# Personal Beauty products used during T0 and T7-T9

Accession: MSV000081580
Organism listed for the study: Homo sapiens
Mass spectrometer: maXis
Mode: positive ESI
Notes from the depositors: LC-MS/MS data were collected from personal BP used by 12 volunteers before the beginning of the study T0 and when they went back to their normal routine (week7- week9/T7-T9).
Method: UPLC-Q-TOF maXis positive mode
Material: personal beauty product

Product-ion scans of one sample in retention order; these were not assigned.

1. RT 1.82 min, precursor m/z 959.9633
(959.953,100);
(957.978,43);
(945.890,10);
(916.511,16);
(872.475,23);
(868.252,29);
(862.935,14);
(853.605,18);
(833.145,17);
(805.305,30);
(798.735,17);
(788.994,26);
(760.899,16);
(737.831,26);
(674.036,13);
(628.689,10);
(618.409,25);
(531.624,23);
(481.116,28);
(480.990,28);
(422.047,18);
(261.959,18)

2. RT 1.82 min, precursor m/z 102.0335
(99.529,66);
(97.029,100);
(90.809,5);
(79.018,62)

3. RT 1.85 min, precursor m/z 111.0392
(102.036,90);
(99.013,32);
(96.008,100);
(91.027,81);
(91.008,88);
(87.002,73)

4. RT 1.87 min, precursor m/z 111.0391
(108.015,32);
(99.012,100);
(97.131,18);
(93.043,27);
(90.007,42);
(88.028,38);
(87.002,95)

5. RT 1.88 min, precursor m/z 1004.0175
(982.855,11);
(979.542,3);
(952.069,10);
(948.594,11);
(946.030,29);
(945.008,49);
(944.283,7);
(944.013,100);
(936.230,5);
(924.249,13);
(922.020,16);
(900.542,19);
(862.994,30);
(775.755,3);
(677.965,20);
(515.698,25);
(509.657,14);
(339.906,25);
(168.043,32);
(142.975,28)

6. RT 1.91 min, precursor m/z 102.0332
(100.104,7);
(97.028,100);
(88.922,11);
(88.023,62);
(84.961,34);
(80.002,8);
(79.017,28)

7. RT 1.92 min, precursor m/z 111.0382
(105.012,54);
(102.032,87);
(100.048,89);
(99.014,100);
(97.025,17);
(96.007,19);
(88.024,86);
(87.003,83)

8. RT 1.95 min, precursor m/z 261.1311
(261.134,100);
(257.040,7);
(245.137,14);
(243.238,20);
(240.993,21);
(228.737,21);
(217.065,16);
(213.094,28);
(196.924,23);
(183.141,21);
(143.996,18)

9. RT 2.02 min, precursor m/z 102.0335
(97.028,50);
(88.025,100);
(84.958,70);
(79.020,13)

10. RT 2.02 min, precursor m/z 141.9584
(127.973,43);
(125.099,53);
(117.966,51);
(102.036,100);
(97.031,37);
(84.049,34);
(82.028,49)

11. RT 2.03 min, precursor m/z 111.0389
(99.855,35);
(99.016,39);
(88.066,11);
(88.027,50);
(87.004,100)

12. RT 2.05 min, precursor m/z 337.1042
(337.103,100);
(331.198,30);
(321.310,26);
(318.313,4);
(313.926,25);
(311.174,17);
(280.943,23);
(273.128,10);
(261.055,42);
(242.922,31);
(220.925,20);
(203.154,23);
(101.063,41);
(99.052,56)

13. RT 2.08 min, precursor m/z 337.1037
(337.106,100);
(335.288,50);
(335.190,39);
(315.150,39);
(295.280,22);
(294.877,13);
(290.093,40);
(284.111,29);
(242.003,17);
(240.240,49);
(235.189,36);
(199.878,41);
(136.961,60)

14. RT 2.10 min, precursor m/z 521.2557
(521.252,100);
(507.496,36);
(504.304,36);
(503.304,19);
(498.606,23);
(498.495,49);
(451.504,30);
(442.543,8);
(436.088,19);
(417.038,3);
(412.993,27);
(345.407,34);
(301.029,23);
(287.896,23);
(266.947,25);
(225.929,29);
(133.089,33);
(125.037,28)

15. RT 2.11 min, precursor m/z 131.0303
(114.105,65);
(113.962,100);
(110.016,76);
(97.009,67);
(88.021,71);
(87.002,80)

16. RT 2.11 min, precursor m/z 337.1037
(337.104,100);
(335.230,33);
(330.002,22);
(321.805,12);
(314.871,25);
(299.094,35);
(279.117,48);
(209.079,11);
(195.804,3);
(151.098,21)

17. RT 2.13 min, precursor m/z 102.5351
(97.031,64);
(88.025,75);
(86.031,40);
(79.021,100)

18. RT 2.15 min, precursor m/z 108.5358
(91.880,100);
(88.984,44);
(87.004,30)

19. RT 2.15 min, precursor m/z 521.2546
(521.255,100);
(508.016,28);
(507.483,33);
(504.304,23);
(503.300,50);
(480.942,14);
(474.914,19);
(462.848,20);
(462.100,11);
(458.190,20);
(443.342,22);
(431.137,19);
(421.206,27);
(382.704,29);
(360.242,36);
(350.677,7);
(342.918,16);
(337.097,27);
(296.829,27);
(253.024,24);
(247.930,37);
(207.911,14)

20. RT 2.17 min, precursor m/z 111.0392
(99.011,64);
(97.026,69);
(88.023,25);
(87.931,34);
(87.004,100);
(79.018,28)

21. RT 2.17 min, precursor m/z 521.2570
(521.253,100);
(504.313,16);
(498.499,14);
(498.286,11);
(491.890,14);
(441.234,10);
(439.241,13);
(416.036,8);
(378.194,17);
(377.182,7);
(347.223,6);
(339.858,10);
(315.210,11);
(286.872,10);
(257.078,10);
(215.057,10);
(173.928,9)

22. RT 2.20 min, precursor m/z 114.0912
(114.091,100);
(82.534,34)

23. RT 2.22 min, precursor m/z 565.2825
(565.284,100);
(559.266,23);
(545.311,21);
(518.990,34);
(517.917,46);
(504.845,35);
(498.988,47);
(498.495,40);
(497.874,22);
(462.879,59);
(388.920,50);
(369.198,41);
(359.254,24);
(341.219,56);
(336.907,50);
(308.742,17);
(291.110,50);
(276.199,40);
(255.055,53);
(207.138,40);
(199.988,43)

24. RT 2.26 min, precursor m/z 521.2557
(521.254,100);
(512.930,8);
(512.525,9);
(507.300,19);
(505.287,16);
(503.309,35);
(502.306,18);
(460.930,6);
(433.096,8);
(432.166,8);
(340.925,26);
(315.069,19);
(309.186,21);
(273.065,15);
(270.012,14);
(267.041,21);
(265.164,7);
(234.961,23);
(221.140,24);
(221.007,20);
(133.083,22);
(89.057,35)

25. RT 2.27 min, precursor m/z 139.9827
(139.981,100);
(126.954,6);
(121.968,18);
(121.035,28);
(120.046,23);
(117.964,29);
(116.964,17);
(98.950,19);
(82.037,11);
(82.024,15);
(79.015,23)

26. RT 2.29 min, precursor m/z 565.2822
(565.288,100);
(545.306,22);
(545.116,11);
(501.264,17);
(498.481,15);
(470.712,6);
(369.981,20);
(291.150,24);
(275.776,4);
(270.908,22)

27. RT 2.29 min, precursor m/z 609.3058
(609.311,100);
(606.488,23);
(531.505,34);
(479.988,28);
(471.053,24);
(453.932,24);
(360.921,6);
(355.076,23);
(337.115,24);
(329.147,17);
(317.193,26);
(301.837,24);
(296.874,20);
(293.298,32);
(216.003,17)

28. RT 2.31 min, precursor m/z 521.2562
(521.258,100);
(517.261,8);
(510.169,7);
(504.299,10);
(501.526,13);
(483.221,8);
(478.173,9);
(468.812,7);
(467.200,11);
(461.942,7);
(461.007,8);
(459.267,9);
(420.839,8);
(372.935,13);
(356.937,8);
(352.948,7);
(234.930,12);
(219.117,8);
(214.999,13);
(207.928,10);
(168.977,15);
(133.089,13)

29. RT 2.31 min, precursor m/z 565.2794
(565.281,100);
(547.330,10);
(539.311,10);
(508.002,16);
(507.519,10);
(498.521,3);
(483.999,4);
(476.966,12);
(450.934,11);
(398.862,17);
(396.959,8);
(395.483,7);
(387.475,10);
(331.209,12);
(312.976,11);
(292.968,18);
(133.085,15)

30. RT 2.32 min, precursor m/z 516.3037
(516.305,37);
(502.988,35);
(500.272,37);
(499.273,100);
(476.236,37);
(468.963,38);
(436.836,35);
(430.861,50);
(422.112,44);
(417.806,38);
(365.000,39);
(364.829,32);
(325.037,44);
(306.110,34);
(290.937,43);
(271.835,34);
(243.121,76);
(181.070,63);
(175.094,50);
(173.131,50);
(125.030,49);
(111.040,47)

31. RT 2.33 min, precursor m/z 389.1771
(389.177,100);
(387.287,10);
(372.245,7);
(371.231,14);
(362.195,6);
(361.038,4);
(360.242,12);
(347.190,10);
(345.958,10);
(341.241,9);
(336.119,13);
(332.909,9);
(331.210,10);
(327.195,9);
(291.198,9);
(281.150,14);
(274.016,8);
(229.083,8);
(217.056,5);
(191.912,4);
(177.125,12);
(173.027,7)

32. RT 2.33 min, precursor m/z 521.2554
(521.255,100);
(504.314,9);
(503.304,27);
(498.508,11);
(490.009,10);
(459.288,9);
(457.110,4);
(454.928,11);
(454.847,7);
(445.949,8);
(441.268,13);
(436.973,9);
(411.185,4);
(408.026,14);
(337.097,10);
(271.019,12);
(250.951,7);
(180.031,3);
(134.089,13);
(133.085,13);
(89.061,15)

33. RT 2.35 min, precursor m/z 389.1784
(389.177,100);
(387.270,6);
(372.256,6);
(371.306,7);
(371.242,10);
(371.214,6);
(370.088,7);
(355.099,6);
(352.190,5);
(342.873,8);
(341.219,8);
(326.024,9);
(309.200,7);
(305.068,8);
(297.114,5);
(280.008,7);
(276.886,7);
(223.010,7);
(155.053,7);
(149.028,8);
(133.084,16);
(89.061,7)

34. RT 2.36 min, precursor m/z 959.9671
(957.980,100);
(949.997,32);
(934.856,29);
(922.008,26);
(919.053,14);
(723.858,17);
(718.365,23);
(713.535,29);
(657.979,5);
(656.358,13);
(642.326,37);
(597.898,27);
(544.856,27);
(463.182,37);
(414.938,33);
(411.939,35);
(388.027,50);
(355.912,26);
(288.936,23);
(228.118,31);
(224.917,46);
(165.846,24)

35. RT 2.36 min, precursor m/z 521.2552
(521.257,100);
(509.999,18);
(507.971,12);
(507.493,17);
(504.313,19);
(503.308,39);
(498.997,15);
(463.041,12);
(451.474,21);
(443.371,12);
(423.985,12);
(416.941,12);
(403.114,17);
(395.851,18);
(366.145,18);
(336.914,13);
(313.099,13);
(267.015,20);
(251.966,15);
(221.135,18);
(171.100,20);
(133.084,34)

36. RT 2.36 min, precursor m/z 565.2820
(565.283,100);
(555.244,16);
(547.329,13);
(546.324,10);
(541.169,11);
(540.508,9);
(532.661,16);
(532.005,12);
(519.651,15);
(515.806,12);
(509.097,16);
(500.975,13);
(487.904,11);
(441.882,13);
(438.720,10);
(433.262,14);
(379.185,9);
(371.072,11);
(339.114,14);
(256.983,15);
(189.042,11);
(95.007,11)

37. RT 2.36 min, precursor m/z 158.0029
(158.005,88);
(141.954,57);
(135.962,97);
(133.037,47);
(125.001,100);
(114.092,73);
(113.963,92);
(112.071,78);
(108.995,65);
(106.991,82);
(97.965,17)

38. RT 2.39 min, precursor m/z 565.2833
(565.282,100);
(549.344,14);
(547.333,14);
(547.249,12);
(541.312,10);
(523.069,17);
(517.076,14);
(487.136,16);
(463.824,20);
(454.025,17);
(451.474,4);
(438.030,9);
(408.995,17);
(392.827,13);
(379.936,11);
(326.020,21);
(316.995,22);
(303.047,12);
(285.037,15);
(259.068,22);
(185.956,20);
(178.113,19)

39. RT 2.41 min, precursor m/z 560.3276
(560.333,78);
(555.717,32);
(545.971,53);
(544.314,41);
(543.317,100);
(535.969,43);
(507.497,49);
(498.748,38);
(493.020,46);
(435.927,47);
(406.895,53);
(382.906,40);
(350.019,49);
(306.166,38);
(292.965,32);
(265.160,33);
(261.133,33);
(250.948,29);
(195.131,43);
(178.119,44);
(177.104,52);
(99.045,42)

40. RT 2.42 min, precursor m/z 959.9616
(959.967,100);
(958.047,18);
(957.993,17);
(948.913,7);
(893.748,11);
(888.010,11);
(881.647,16);
(874.631,11);
(820.319,14);
(819.960,17);
(807.258,10);
(754.961,11);
(719.106,9);
(660.393,11);
(521.960,9);
(474.849,14);
(446.789,19);
(431.844,20);
(360.933,21);
(306.083,9);
(145.050,19);
(140.066,20)

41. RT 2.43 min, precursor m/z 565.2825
(565.282,100);
(548.333,5);
(547.337,9);
(530.667,10);
(510.016,12);
(506.109,6);
(503.139,7);
(434.927,7);
(424.861,6);
(400.277,7);
(364.924,7);
(352.970,9);
(337.104,7);
(319.932,6);
(313.198,5);
(285.040,7);
(283.987,6);
(233.947,9);
(226.946,8);
(160.985,7);
(133.089,11);
(90.979,12)

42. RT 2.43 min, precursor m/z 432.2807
(432.286,53);
(417.262,64);
(416.251,31);
(415.253,83);
(399.895,47);
(392.208,19);
(384.896,30);
(336.892,43);
(327.152,47);
(326.990,41);
(321.068,18);
(316.181,46);
(250.969,26);
(243.046,40);
(222.256,10);
(195.029,12);
(180.021,35);
(177.112,100);
(175.987,33);
(133.085,45)

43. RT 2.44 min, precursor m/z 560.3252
(560.324,31);
(547.002,22);
(546.310,25);
(544.314,30);
(543.301,100);
(538.444,25);
(505.269,30);
(498.499,31);
(442.480,25);
(416.929,23);
(385.013,22);
(305.157,32);
(293.094,21);
(273.920,27);
(243.099,22);
(191.035,28);
(173.077,27);
(168.977,32);
(155.067,26);
(151.098,28);
(144.993,28);
(133.084,25)

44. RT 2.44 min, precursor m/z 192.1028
(192.101,84);
(185.065,31);
(176.961,44);
(173.938,32);
(167.983,100);
(167.947,46);
(165.036,38);
(149.971,37);
(149.937,34);
(139.976,43);
(137.056,28);
(121.970,46);
(119.089,41)

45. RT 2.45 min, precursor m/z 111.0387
(111.036,29);
(108.013,9);
(100.034,36);
(99.012,47);
(96.010,35);
(89.012,37);
(88.020,39);
(87.003,100);
(79.025,32);
(77.997,31)

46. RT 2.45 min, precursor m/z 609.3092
(609.306,100);
(575.035,17);
(566.278,7);
(549.856,3);
(517.062,10);
(483.229,13);
(483.011,18);
(457.105,10);
(438.229,8);
(399.029,12);
(360.902,9);
(341.770,18);
(331.220,14);
(313.215,14);
(273.059,12);
(211.027,13)

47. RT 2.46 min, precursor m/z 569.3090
(569.312,100);
(567.292,45);
(567.239,24);
(566.301,78);
(540.521,45);
(472.867,30);
(460.938,28);
(443.815,38);
(440.875,34);
(433.208,22);
(431.951,29);
(429.945,30);
(357.027,25);
(298.084,22);
(285.171,29);
(267.048,10);
(199.033,40);
(180.103,30)

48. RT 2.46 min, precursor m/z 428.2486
(414.489,18);
(412.230,23);
(411.281,20);
(411.219,100);
(409.175,21);
(403.258,17);
(384.230,21);
(384.194,14);
(368.190,15);
(323.180,14);
(297.247,15);
(286.916,22);
(261.139,29);
(250.095,27);
(243.952,14);
(232.923,15);
(204.045,21);
(197.033,26);
(187.025,16);
(151.178,28);
(133.085,20);
(99.042,54)

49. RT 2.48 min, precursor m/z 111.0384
(108.020,100);
(99.851,20);
(99.011,78);
(87.004,96);
(79.017,99)

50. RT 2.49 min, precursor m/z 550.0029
(548.354,45);
(540.503,100);
(538.498,49);
(532.014,51);
(531.505,58);
(527.018,53);
(526.989,85);
(526.492,52);
(513.849,52);
(508.993,43);
(502.012,48);
(471.485,52);
(354.215,44);
(280.826,51);
(229.920,58);
(195.129,58);
(175.986,55);
(175.094,47);
(133.087,45);
(117.957,52);
(115.958,53);
(113.963,51)

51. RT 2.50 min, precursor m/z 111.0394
(105.044,31);
(99.011,84);
(96.007,37);
(88.025,76);
(87.004,100)

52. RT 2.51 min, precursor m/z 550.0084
(547.327,65);
(545.952,34);
(541.881,29);
(532.009,40);
(531.503,100);
(527.987,61);
(527.490,40);
(526.987,44);
(526.001,45);
(515.499,31);
(503.291,47);
(481.252,37);
(319.925,31);
(248.917,38);
(232.929,42);
(213.074,29);
(212.914,35);
(206.989,34);
(178.026,35);
(151.010,41);
(133.087,30);
(115.959,42)

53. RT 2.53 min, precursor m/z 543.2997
(543.307,43);
(541.266,62);
(540.091,41);
(512.003,56);
(510.004,100);
(507.991,86);
(498.492,73);
(478.243,56);
(477.243,39);
(453.944,49);
(386.974,40);
(350.971,42);
(337.118,50);
(305.158,50);
(303.085,38);
(243.117,44);
(242.839,53);
(230.925,38);
(133.088,73);
(99.040,43);
(87.041,38);
(83.048,47)

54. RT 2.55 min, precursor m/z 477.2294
(477.228,100);
(462.703,10);
(461.297,7);
(461.122,8);
(460.320,11);
(460.280,7);
(459.278,8);
(458.960,4);
(458.262,8);
(457.547,7);
(437.231,9);
(437.081,7);
(428.512,10);
(350.126,10);
(329.868,11);
(309.196,7);
(300.926,10);
(222.132,9);
(177.935,8);
(177.111,14);
(133.085,8)

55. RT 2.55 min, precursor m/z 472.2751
(472.272,33);
(456.254,32);
(455.250,100);
(403.024,30);
(372.413,31);
(369.114,32);
(367.214,35);
(367.187,28);
(365.126,34);
(359.250,25);
(340.940,29);
(331.173,22);
(323.162,27);
(313.859,30);
(287.141,37);
(275.013,32);
(263.125,45);
(196.127,24);
(173.914,40);
(142.903,43);
(103.045,23);
(99.043,43)

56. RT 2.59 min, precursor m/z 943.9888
(943.988,100);
(934.388,10);
(925.513,22);
(900.339,10);
(864.040,9);
(855.081,12);
(825.057,23);
(806.727,17);
(726.219,15);
(684.955,16);
(680.405,17);
(645.716,15);
(645.004,20);
(642.185,9);
(563.968,10);
(498.490,16);
(493.779,19);
(477.861,15);
(450.841,14);
(409.127,13);
(185.116,26);
(126.032,22)

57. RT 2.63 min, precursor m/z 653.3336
(653.335,100);
(644.570,5);
(633.356,7);
(632.369,8);
(596.999,9);
(563.245,8);
(562.213,12);
(559.195,7);
(549.190,7);
(541.247,6);
(524.589,6);
(437.160,6);
(422.864,7);
(377.275,7);
(371.080,8);
(356.843,5);
(351.750,7);
(341.972,10);
(334.939,8);
(331.282,6);
(301.799,7);
(253.986,8)

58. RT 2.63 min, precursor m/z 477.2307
(477.231,100);
(473.975,2);
(471.774,3);
(460.286,4);
(459.281,12);
(457.871,2);
(457.280,2);
(443.128,3);
(441.281,2);
(430.915,3);
(419.181,2);
(390.855,2);
(358.855,2);
(342.951,2);
(283.173,4);
(225.761,2);
(213.916,2);
(195.112,2);
(177.112,2);
(134.087,3);
(133.085,3);
(89.060,3)

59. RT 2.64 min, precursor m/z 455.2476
(455.250,100);
(453.204,47);
(430.972,40);
(396.979,29);
(390.168,21);
(367.195,26);
(339.239,34);
(313.219,41);
(310.109,28);
(305.163,47);
(288.035,38);
(285.117,33);
(262.129,28);
(261.126,36);
(233.069,43);
(195.123,31);
(191.145,41);
(187.001,34);
(177.107,26);
(158.007,36);
(133.090,43);
(131.934,39)

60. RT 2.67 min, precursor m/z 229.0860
(229.088,74);
(211.099,28);
(204.966,60);
(187.959,39);
(186.956,27);
(182.053,30);
(152.118,20);
(152.020,17);
(151.037,100);
(140.150,37);
(135.081,26);
(134.963,22);
(105.032,33);
(92.025,24)
